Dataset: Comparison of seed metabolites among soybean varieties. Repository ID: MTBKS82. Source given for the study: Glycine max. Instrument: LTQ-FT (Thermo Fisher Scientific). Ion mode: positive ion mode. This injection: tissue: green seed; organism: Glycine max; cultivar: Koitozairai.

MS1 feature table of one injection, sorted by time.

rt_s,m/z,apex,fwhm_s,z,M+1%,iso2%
2080,307.842,2.1e3,12,3,56,-
2080,307.816,1.7e3,10,-,-,-
2080,924.034,1.4e3,12,-,-,-
2080,923.852,1.2e3,18,-,-,-
2080,923.888,1.2e3,10,-,-,-
2080,230.864,9.4e2,14,-,-,-
2082,307.831,2.8e3,12,-,-,-
2082,377.041,2.5e3,56,-,-,-
2082,923.744,1.7e3,14,-,-,-
2082,461.785,1.6e3,14,2,74,-
2082,924.120,1.4e3,12,-,-,-
2082,923.907,1.3e3,10,-,-,-
2082,307.811,1.2e3,16,-,-,-
2082,924.093,1.1e3,14,-,-,-
2082,924.723,1.1e3,10,-,-,-
2082,923.146,9.7e2,23,-,-,-
2082,379.030,9.0e2,50,-,-,-
2084,450.270,1.9e3,38,-,-,-
2084,391.284,1.9e3,58,-,-,-
2084,924.070,7.8e2,16,-,-,-
2085,1101.641,1.8e3,37,1,47,-
2085,449.254,9.5e2,8,-,-,-
2085,188.017,9.4e2,21,-,-,-
2087,378.038,3.4e3,31,-,-,-
2087,757.541,8.3e2,17,-,-,-
2090,1039.574,1.5e3,14,-,-,-
2092,810.898,1.1e3,52,-,-,-
2092,1119.599,8.2e2,26,-,-,-
2094,715.486,2.2e3,142,-,-,-
2094,715.537,1.7e3,24,-,-,-
2094,357.267,1.4e3,81,-,-,-
2094,1123.558,1.0e3,13,-,-,-
2094,1139.744,9.5e2,25,-,-,-
2094,1101.834,9.4e2,25,-,-,-
2094,380.027,8.3e2,31,-,-,-
2097,1118.776,3.0e3,100,-,-,-
2097,810.461,1.6e3,38,-,-,-
2100,476.288,2.3e3,15,-,-,-
2100,380.038,1.9e3,144,-,-,-
2100,1103.594,8.8e2,27,-,-,-
2100,357.272,7.7e2,20,-,-,-
2102,476.261,1.8e3,10,-,-,-
2102,541.281,1.6e3,44,-,-,-
2102,1118.551,1.4e3,38,-,-,-
2104,971.522,5.9e3,15,1,61,-
2104,1119.640,2.2e3,49,-,-,-
2104,1125.684,1.8e3,32,-,-,-
2107,469.354,3.9e3,34,1,34,-
2107,540.612,3.5e3,28,-,-,-
2107,1134.749,1.9e3,20,-,-,-
2107,810.944,1.6e3,29,-,-,-
2107,714.627,1.2e3,28,-,-,-
2107,716.544,1.1e3,15,-,-,-
2107,1118.856,1.1e3,29,-,-,-
2109,378.038,3.5e3,109,-,-,-
2109,1141.659,2.6e3,29,-,-,-
2109,391.284,2.1e3,17,-,-,-
2109,1104.706,1.5e3,17,-,-,-
2109,1118.599,1.4e3,38,-,-,-
2109,1123.594,1.0e3,17,-,-,-
2112,685.481,2.7e3,32,-,-,-
2112,378.016,2.5e3,41,-,-,-
2112,609.267,1.9e3,80,-,-,-
2112,559.354,1.3e3,25,-,-,-
2112,1069.558,1.3e3,17,-,-,-
2112,714.611,1.2e3,39,-,-,-
2112,609.319,8.6e2,34,-,-,-
2112,377.031,8.0e2,25,-,-,-
2114,609.295,3.6e3,58,-,-,-
2114,609.307,2.3e3,42,-,-,-
2114,756.595,1.0e3,32,-,-,-
2114,717.561,8.8e2,30,-,-,-
2114,376.013,7.4e2,15,-,-,-
2114,1123.512,7.3e2,20,-,-,-
2117,810.326,1.5e3,125,-,-,-
2117,1119.817,1.5e3,46,-,-,-
2119,893.347,1.3e3,14,-,-,-
2119,188.017,9.3e2,29,-,-,-
2122,894.048,4.9e3,16,3,156,-
2122,743.437,2.8e3,14,-,-,-
2122,377.041,2.6e3,26,-,-,-
2122,376.032,2.1e3,95,-,-,-
2122,910.492,1.6e3,19,-,-,-
2122,1085.558,1.6e3,21,-,-,-
2122,382.029,1.5e3,39,-,-,-
2122,446.701,1.4e3,9,-,-,-
2122,762.450,1.4e3,9,-,-,-
2122,297.835,1.1e3,11,-,-,-
2122,357.277,7.2e2,19,-,-,-
2124,446.760,4.3e3,14,2,30,-
2124,446.713,3.2e3,11,2,53,-
2124,446.990,2.8e3,14,-,-,-
2124,446.720,2.8e3,14,-,-,-
2124,446.753,2.5e3,16,2,58,-
2124,446.983,2.3e3,11,-,-,-
2124,297.832,2.0e3,11,-,-,-
2124,446.707,2.0e3,16,-,-,-
2124,297.819,1.9e3,9,-,-,-
2124,378.030,1.9e3,24,-,-,-
2124,539.625,1.8e3,16,-,-,-
